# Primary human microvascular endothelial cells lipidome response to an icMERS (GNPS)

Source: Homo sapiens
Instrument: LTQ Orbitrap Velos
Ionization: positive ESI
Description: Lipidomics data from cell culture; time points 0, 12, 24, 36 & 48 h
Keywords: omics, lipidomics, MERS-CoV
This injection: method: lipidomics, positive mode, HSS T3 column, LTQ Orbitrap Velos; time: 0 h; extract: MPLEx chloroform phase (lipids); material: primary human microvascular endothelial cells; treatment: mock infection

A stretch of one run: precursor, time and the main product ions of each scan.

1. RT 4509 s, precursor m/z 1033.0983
1015.1575 999
1016.0305 525
968.2246 340
970.2423 332
998.1923 318
731.7745 312
977.0206 291
980.2194 227
733.8506 174
732.7279 165
999.9442 155
759.8286 140
945.1763 133
950.2273 129

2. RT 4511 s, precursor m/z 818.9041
801.9489 999
801.0714 250
580.6268 44
772.8538 27

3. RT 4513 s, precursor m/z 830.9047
830.9134 999
184.0732 915
109.1009 55
812.8748 46
95.0850 43
123.1164 40
111.1163 32
124.9991 31
298.3076 29
356.3862 26
338.3747 23
801.8655 22
97.1011 21
149.1313 20

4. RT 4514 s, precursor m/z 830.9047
813.0211 999
814.0061 884
795.0530 133
184.0226 122
795.9779 101
773.0616 85
796.9693 69
713.0011 40
802.2939 35
282.3263 30
604.7844 29
689.8289 28
770.6592 27
755.0956 26

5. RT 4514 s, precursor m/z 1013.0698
996.0744 999
123.1166 542
97.1007 474
257.1537 436
957.9265 428
95.0845 419
111.1169 367
328.9042 331
838.6906 325
774.7342 321
166.8235 306
590.1520 300
153.9431 295
100.1082 292

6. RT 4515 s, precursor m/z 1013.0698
996.1820 999
997.2217 393
979.1697 231
978.1484 201
958.1812 129
970.3214 55
956.2268 55
968.3057 54
961.2091 39
938.3234 33
955.1432 31
714.8491 29
481.4730 28
901.1874 28

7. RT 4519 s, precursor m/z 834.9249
184.0730 999
662.7146 427
680.7259 394
356.3861 230
338.3799 149
342.3709 137
185.0767 133
638.6714 114
97.1007 99
286.3127 86
535.5618 70
550.9764 62
368.3869 60
545.7446 59

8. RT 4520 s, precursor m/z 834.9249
680.8165 999
818.0608 359
817.0107 258
638.8524 134
563.7079 120
356.4372 79
184.1702 62
535.4374 60
474.5055 59
662.9006 59
816.2572 48
549.5828 45
789.0073 43
537.5875 41

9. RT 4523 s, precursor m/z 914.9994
898.0733 999
897.0992 838
880.1343 410
816.8741 202
857.0192 114
873.0826 92
858.9256 92
830.9909 91
896.2116 89
879.0934 86
648.7783 66
775.0423 62
789.0231 58
578.6964 57

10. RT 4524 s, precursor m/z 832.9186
184.0729 999
832.9211 486
356.3873 112
814.9079 97
300.3259 95
786.8469 43
410.9534 37
604.1255 36
269.2723 36
236.0659 35
692.4603 34
522.4702 34
478.0151 34
394.0565 33

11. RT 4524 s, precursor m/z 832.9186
815.9547 999
814.9951 358
184.0360 107
786.9218 58
590.6812 31
798.0627 28
552.7137 24
678.7980 20

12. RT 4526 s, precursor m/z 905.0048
888.1006 999
887.4694 501
605.7531 236
886.2039 105
603.6388 90
605.0140 75
577.6295 52
371.4460 41
631.7173 36
633.8005 24
370.4028 22
549.6098 22
869.9504 20

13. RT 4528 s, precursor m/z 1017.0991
999.2418 999
1000.2136 923
982.2676 772
964.2715 396
689.7853 186
961.2450 172
717.8261 150
941.3445 133
605.7377 113
981.3161 104
661.7702 80
743.8154 77
715.8994 75
959.1834 70

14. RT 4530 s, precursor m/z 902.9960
886.0527 999
885.0949 243
603.6387 41
183.2182 27
197.1200 26
370.4457 24

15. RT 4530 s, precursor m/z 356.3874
338.4365 999
339.4481 190

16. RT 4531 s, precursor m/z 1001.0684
966.1257 999
984.1917 213
983.2169 172
948.1354 138
927.2419 84

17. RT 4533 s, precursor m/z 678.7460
272.2928 999
300.3507 429
356.4014 118
338.3956 75
310.3798 66
661.6898 63
660.8583 51
590.6886 41
548.6526 31
282.2985 30
520.6442 26
524.5934 22

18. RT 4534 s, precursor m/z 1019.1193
1001.1763 999
605.6528 217
717.8753 198
719.8633 170
963.9742 149
1002.2918 105
745.8966 97
983.2557 96
984.2741 86
633.6945 65
691.7382 51
689.8159 45
747.8188 40
966.3276 28

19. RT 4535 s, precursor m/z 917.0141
900.0099 999
898.9971 346
882.0177 116
342.4005 36
881.1306 33
300.3215 28
594.6962 23
225.2567 21
819.0935 21

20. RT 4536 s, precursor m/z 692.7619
692.7637 999
282.3153 141
352.3937 46
674.7531 46
380.4245 39
675.7576 20
604.6740 16
272.2949 9
356.3881 8
244.2631 8
520.5808 7
353.3974 7
562.6285 7
381.4283 7

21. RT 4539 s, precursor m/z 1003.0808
968.0486 999
986.1509 698
985.4321 255
950.2004 217
929.2331 62
891.0819 28
984.4542 26
947.1571 26
539.6920 22
928.5668 20

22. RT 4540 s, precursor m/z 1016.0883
999.2128 999
981.3192 600
998.3256 477
980.3940 148
960.1743 139
688.8693 116
963.2521 116
997.6795 103
716.8986 87
955.9040 78
942.3632 67
325.2049 56
687.7228 54
717.9794 51

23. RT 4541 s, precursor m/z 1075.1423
1057.1627 999
1027.9926 743
1058.1680 412
998.0781 310
1040.2908 293
1012.3873 266
1010.2186 248
1022.3157 226
1019.0629 170
1020.0474 169
1004.1472 156
1039.4919 133
987.2783 126
1011.6917 121

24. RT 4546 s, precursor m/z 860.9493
184.0730 999
860.9531 453
356.3877 375
300.3257 321
338.3773 74
842.9478 42
111.1159 41
354.3705 40
97.1005 40
124.9991 39
387.1158 34
733.5358 34
857.5311 32
357.3964 30

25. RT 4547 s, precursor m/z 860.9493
843.8478 999
356.3647 72
300.2956 51
842.1164 27

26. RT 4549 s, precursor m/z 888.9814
872.0018 999
871.1112 306
300.2767 83
870.3796 61
854.9439 40
548.6055 34
589.6685 30
829.0090 28
576.8068 28
591.6730 27
282.3300 27
853.8912 24

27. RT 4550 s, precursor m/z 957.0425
939.0972 999
940.0461 979
922.0421 548
899.0002 139
901.0506 138
921.1241 134
938.2601 125
915.0264 123
859.0613 114
873.0273 95
924.7786 82
831.0064 81
788.9244 67
620.7483 63

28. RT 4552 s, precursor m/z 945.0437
928.0962 999
927.4483 677
926.4124 163
370.4446 80
211.2141 45
910.2336 40
300.3744 32
239.2505 31
909.3972 24
899.2370 23

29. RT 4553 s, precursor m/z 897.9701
880.0724 999
842.0261 172
687.8419 124
631.7993 118
715.8221 117
701.8840 106
743.8986 103
673.8334 101
800.0132 100
772.0061 99
786.0595 98
645.7824 98
757.9349 94
828.1235 92

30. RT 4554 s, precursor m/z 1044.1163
1010.1622 999
1028.2028 639
1027.2495 275
992.2593 275
989.1993 61
971.1692 44
985.3490 36
990.1527 29
1010.9279 28
575.7033 26
661.5319 25
677.7926 23
789.0375 23
980.0912 22

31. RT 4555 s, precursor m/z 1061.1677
1005.8979 999
313.8735 988
1043.0698 941
1047.8295 904
981.3387 881
743.3071 855
516.0358 824
351.8159 809
134.9893 770
123.0981 770
894.3303 767
147.0921 763
930.1323 749
102.0295 730

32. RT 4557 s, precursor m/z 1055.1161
1038.0990 999
257.1537 772
319.1557 630
109.1009 611
910.4032 598
184.0714 565
340.0754 561
259.3120 532
380.7447 511
207.1740 493
678.4200 480
311.3643 471

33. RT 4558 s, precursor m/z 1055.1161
1038.2861 999
1039.2515 495
1020.2332 192
1021.2337 165
1000.0829 156
803.6449 54
996.2787 48
1022.2878 41
980.2375 39
229.2877 35
984.1914 34
979.3404 33
785.9592 32
994.2262 31

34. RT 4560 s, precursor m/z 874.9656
858.0673 999
857.1312 421
689.9033 69
590.7990 65
562.8501 63
577.5820 56
575.6053 38
601.7904 32
552.7911 32
829.1682 30
839.9825 30
856.0433 29
618.8849 26
603.8088 24

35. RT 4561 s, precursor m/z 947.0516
930.0509 999
929.1929 364
928.1805 93
356.3954 88
239.2738 29
225.1898 26
372.4175 24
884.0786 23
647.6129 23
371.4554 20

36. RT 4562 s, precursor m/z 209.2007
149.0825 999
191.0366 754
167.0613 494
182.2186 145

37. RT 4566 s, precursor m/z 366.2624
308.9992 999
340.1140 482
349.3960 360
348.2987 288
322.3893 278
320.2448 165
311.3032 125
306.1518 112
284.2887 106
197.1986 87
276.2216 84
266.8712 79
331.3406 67
350.2397 64

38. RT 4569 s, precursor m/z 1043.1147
1008.2780 999
1026.2769 262
1025.1925 176
990.1133 154
1007.4979 95
969.2006 74
950.1734 23

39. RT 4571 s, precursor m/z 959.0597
942.0258 999
941.0828 397
924.2114 116
923.4240 76
659.7324 50
939.8919 46
631.6738 43
342.3251 31
603.7351 30
860.0818 30
687.6425 25
906.0521 24

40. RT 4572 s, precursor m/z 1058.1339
1041.3046 999
1023.2631 773
1040.2563 648
1022.5983 183
1024.3030 129
1005.2914 95
805.5656 74
297.3158 74
356.4377 68
259.2278 66
1012.2554 65
1001.7291 62
311.2875 51
966.5238 50

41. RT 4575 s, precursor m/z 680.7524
357.3914 999
358.3944 508
356.3885 477
339.3813 32
680.7596 22

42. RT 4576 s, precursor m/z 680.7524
358.4107 999

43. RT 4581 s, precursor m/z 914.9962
898.0540 999
897.0364 488
880.0694 204
879.2300 91
857.0472 35

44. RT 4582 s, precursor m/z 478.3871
460.3176 999
461.4011 386
420.3501 205
102.1326 168
168.1151 110
418.3823 109
402.8227 76
459.3792 75
451.4333 68
469.0060 68
422.5202 63
392.4037 56
421.3348 56
431.4253 52

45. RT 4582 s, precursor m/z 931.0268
931.0296 999
618.6902 84
913.0197 45
646.7219 39
619.6938 34
914.0231 31
647.7250 16
622.6854 7
604.6748 6
915.0249 6
590.6591 5
674.7531 5

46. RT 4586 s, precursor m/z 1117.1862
1117.1799 999
1082.1896 775
1099.2513 645
1052.2118 510
1064.1699 299
1100.2159 272
1046.1072 259
1010.2560 243
1081.2383 227
1029.2664 140
1066.2267 121
1020.1601 117
1048.0911 110
1054.1707 94

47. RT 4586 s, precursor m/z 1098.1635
890.8997 999
94.1101 824
1018.3824 806
642.5204 785
477.1703 714
99.9362 691
249.1222 689
294.9491 669
291.0742 655
102.8905 611

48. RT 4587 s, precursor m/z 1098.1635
1081.3796 999
1082.3071 693
1064.3130 425
1063.3164 289
1046.3258 73
1025.6539 60
1006.2806 54
1041.1622 54
965.2242 51
1071.7089 49
1065.3625 48
1039.2906 42
826.0814 41
535.5184 38

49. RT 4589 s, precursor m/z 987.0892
987.0844 999
417.2280 56
202.0435 55
727.9213 54
109.1001 53
288.9794 53
261.1065 52
820.0078 52
176.9855 52
938.1799 51
309.6963 50
319.2173 48
857.1998 48
183.2053 46

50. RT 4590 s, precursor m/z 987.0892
970.2441 999
969.3624 825
687.7078 179
631.6665 145
952.1562 139
300.3744 83
659.7714 69
370.3951 60
967.8763 56
928.8812 55
356.0385 53
601.6595 48
603.7316 46
927.0843 44

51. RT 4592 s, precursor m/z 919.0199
919.0225 999
902.0466 881
901.0208 519
900.0814 253
873.0729 153
680.6678 145
591.8894 104
618.8002 97
858.9817 95
562.6180 88
646.4572 81
590.7096 78
883.5963 71
563.7147 65

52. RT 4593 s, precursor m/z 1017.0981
1001.2196 999
1000.3203 106
965.2117 22

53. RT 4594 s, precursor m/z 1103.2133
1085.2603 999
1067.3726 111
1068.3245 63
1086.2926 60

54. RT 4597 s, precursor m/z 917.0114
900.1083 999
899.1103 370
882.1666 52
603.6450 22
325.3707 21

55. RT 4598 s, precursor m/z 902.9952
886.0179 999
885.2047 276
603.5847 104
590.6917 68
646.7402 33
591.7357 21
647.7062 21

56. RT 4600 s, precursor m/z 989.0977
972.1249 999
971.1636 617
633.6594 80
356.4160 73
689.6559 63
874.6251 55
370.4070 51
687.8020 44
954.3287 40
371.4335 39
873.2502 36
688.8450 35
715.4947 34
338.2888 34

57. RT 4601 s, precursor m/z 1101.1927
1084.1810 999
1066.1859 756
1083.3639 453
1048.2057 345
1082.6519 90
830.1765 69
717.7095 58
801.9111 46
849.9103 46
1016.9262 42
1024.1349 41
1038.2130 40
1026.0057 40
816.0734 38

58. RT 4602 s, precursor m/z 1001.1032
984.0522 999
983.0657 897
966.1836 327
903.0027 152
981.0407 72
965.4843 63
676.9625 54
505.6137 52
621.0046 51
534.6674 50
957.2548 47
842.0157 42
647.7347 42
969.0567 42

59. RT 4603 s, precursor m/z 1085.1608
1050.1650 999
1068.2767 219
1067.3168 159
1032.2419 130
1011.2826 43
1050.8489 23

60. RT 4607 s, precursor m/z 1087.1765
1052.2280 999
1070.2660 614
1034.2197 210
1069.2596 96
1013.3996 41

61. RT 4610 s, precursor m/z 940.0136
922.1375 999
842.1198 133
870.1174 113
701.7443 96
687.8849 96
884.0513 95
856.1411 79
758.0461 79
743.8992 79
882.2435 78
309.3837 78
772.1357 78
923.2136 78
631.8475 76

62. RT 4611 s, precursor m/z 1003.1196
985.1176 999
986.1160 987
356.3744 238
968.2573 228
647.7783 214
874.1875 212
929.0649 200
885.9313 189
873.1393 174
775.7110 149
525.6083 143
963.3654 136
428.5139 127
406.7229 111

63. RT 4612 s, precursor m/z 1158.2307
1141.3722 999
1099.3582 227
1115.7629 197
1142.1787 187
1103.1238 158
1052.3347 157
1118.5321 147
1153.0870 130
682.7794 127
513.4565 124
1105.9077 114
938.4394 111
1092.1489 111
626.7084 109

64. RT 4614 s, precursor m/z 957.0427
957.0428 999
123.1165 102
95.0848 86
109.1008 85
97.1007 61
184.0736 55
939.0273 53
125.1319 49
111.1164 39
368.2169 39
168.2187 34
546.7681 34
151.1473 33
847.9158 33

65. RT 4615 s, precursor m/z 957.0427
940.0671 999
939.2049 316
922.0286 266
938.4027 68
921.1562 41

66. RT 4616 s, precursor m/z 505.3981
487.4524 999
496.9869 212
488.5493 203
417.3281 160
151.1358 130
341.2755 122
137.0630 112
335.4038 104
418.9181 95
473.6694 88
374.4533 81
365.2467 76
447.3792 65
321.2731 61

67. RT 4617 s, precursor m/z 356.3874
338.3838 999
339.3422 143

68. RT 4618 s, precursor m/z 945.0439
928.0753 999
927.1594 191
925.9293 24

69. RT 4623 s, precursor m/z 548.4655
490.3334 999
493.4956 242
457.8908 218
102.1266 211
508.6841 187
134.9301 175

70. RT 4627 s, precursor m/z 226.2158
208.1760 999
180.1662 482
166.0853 377
209.1284 369
169.2037 353
164.1854 222
168.0553 197
166.9921 139
152.1515 128
185.1381 91
192.0164 69
142.0910 54
137.1837 51
121.9511 46

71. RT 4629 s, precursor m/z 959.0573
959.0593 999
646.7216 102
941.0497 43
647.7250 39
942.0513 34
650.7175 8
632.7050 7
352.3935 6

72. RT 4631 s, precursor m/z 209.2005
149.0405 999
191.1009 911
167.0252 599
139.1363 126
182.1912 101

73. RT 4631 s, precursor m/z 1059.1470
201.1265 999
487.0901 327
584.4802 326
408.8465 315
99.8605 288
120.9088 279
839.4866 263
413.9440 263
431.7134 253
117.8830 246
453.5191 241
91.8936 238
99.0316 234
287.2852 221

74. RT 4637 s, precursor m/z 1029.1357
1012.1993 999
1011.2405 434
971.1984 75
987.3040 61
998.9502 58
300.3694 50
980.4269 44
936.0681 42
935.0898 39
1009.5536 38
865.9724 33
1020.4395 30
790.8202 28
370.3898 25

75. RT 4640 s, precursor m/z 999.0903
982.1880 999
981.1757 478
964.1755 143
963.2812 92
901.1629 73
771.8644 60
858.9755 36
915.1690 34
578.8613 32
964.9446 32
831.1453 30
941.2820 29
870.2474 27
815.0234 25

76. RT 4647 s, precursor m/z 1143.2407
1125.3595 999
1108.4906 293
1126.4178 267
1090.4957 218
891.6716 174
1067.4141 107
466.5361 78
1107.2919 75
610.7293 72
1141.2440 71
1101.4138 61
710.9158 59
1004.0936 56
467.5621 52

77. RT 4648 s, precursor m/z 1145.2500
1127.3464 999
1090.2106 157
1143.5979 96
1048.3175 92
1110.5249 92
1128.3009 91
1089.1324 74
1109.4087 65
892.8920 64
633.8651 50
472.4428 49
1057.1318 45
893.8480 42
1103.5404 38

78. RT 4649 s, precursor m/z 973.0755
955.2332 999
956.1584 901
608.7375 182
650.9528 174
926.0598 171
913.2516 128
915.1880 124
935.0745 115
562.6381 109
676.0305 102
632.7172 102
931.0440 102
914.0743 94
485.5613 93

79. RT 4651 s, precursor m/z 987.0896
970.1901 999
969.0911 279
631.7106 94
687.8155 54
941.1907 36
815.2130 33
659.6973 31
863.1355 27
702.9665 27
604.8035 24
300.1996 20

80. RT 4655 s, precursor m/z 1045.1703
1028.3195 999
1027.3082 496
1010.3025 467
1026.4985 213
985.4963 168
888.3407 137
1025.4785 115
766.8521 109
957.3130 104
1009.2859 97
751.2658 72
901.9744 71
378.2465 65
1006.6008 62

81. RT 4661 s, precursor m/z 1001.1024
984.1931 999
983.1506 473
984.9747 141
426.4261 131
966.2466 109
941.1362 90
744.9400 86
955.4758 82
982.1932 82
356.4250 81
888.1732 74
971.2923 66
605.7727 58
972.9760 54

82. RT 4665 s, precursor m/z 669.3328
652.2148 999
295.3240 742
552.7676 320
340.0814 281
650.9550 113
277.3463 97
283.3350 65
550.9717 59
311.3690 47
660.9174 46
650.0626 37
181.1520 37
609.5887 33
634.3881 26

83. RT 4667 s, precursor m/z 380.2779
362.3777 999
363.4177 898
321.1968 367
268.1505 267
240.1669 206
123.0683 184
157.1793 166
314.3645 128
292.2849 127
336.3137 127
320.2342 123
122.0483 119
95.0781 102
295.3439 99

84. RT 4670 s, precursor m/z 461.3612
289.1255 999
141.1166 718
303.1581 650
155.1306 627
99.0786 431
307.2100 349
85.0998 313
321.3173 289
149.1206 124
302.2722 71
403.4741 35
444.4193 31

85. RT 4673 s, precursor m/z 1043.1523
1026.3367 999
1025.1410 298
1008.3662 153
945.2274 69
1013.4030 57
831.5906 41
687.9897 40
908.5137 36
987.4507 35
685.8354 35
557.9248 34
1000.7323 33
936.0778 32
715.9379 29

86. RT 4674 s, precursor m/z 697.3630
680.2268 999
323.3197 902
340.0380 234
580.8241 182
311.3103 168
678.6714 106
550.7069 55
661.0178 55
566.8289 47
396.3100 47
608.8826 47
496.5323 42
614.5258 41
661.7979 38

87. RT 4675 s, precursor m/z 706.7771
576.7371 999
548.6743 948
338.4128 794
578.7074 530
282.2636 520
538.6401 462
577.7396 459
594.7122 299
618.8098 270
184.0392 230
300.3405 218
552.7662 208
549.7072 163
339.4140 128

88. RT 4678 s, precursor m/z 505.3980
487.5690 999
497.1432 330
488.6518 283
447.4675 139
445.4586 139
476.8708 138
434.3866 90
243.2539 74
418.2374 66
281.1137 64
446.7587 63
477.4936 60
393.3610 54
261.1903 52

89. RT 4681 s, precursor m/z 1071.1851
1054.3148 999
1053.3925 539
1052.6796 111
237.2847 82
1012.5079 59
762.9673 57
1029.5367 57
792.1063 54
715.8448 54
353.3077 53
865.9972 48
1041.2996 45
1034.6854 44
983.4408 42

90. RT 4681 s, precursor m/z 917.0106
917.0120 999
356.3882 257
300.3256 126
352.3935 59
899.0026 44
338.3777 32
296.3307 30
328.3569 15
282.3151 11
357.3914 11
900.0043 8
301.3292 6

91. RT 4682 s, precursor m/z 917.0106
356.4119 999
899.1148 822
900.2196 649
300.3423 344
357.4316 167
352.4188 143
338.4091 122
296.2933 50
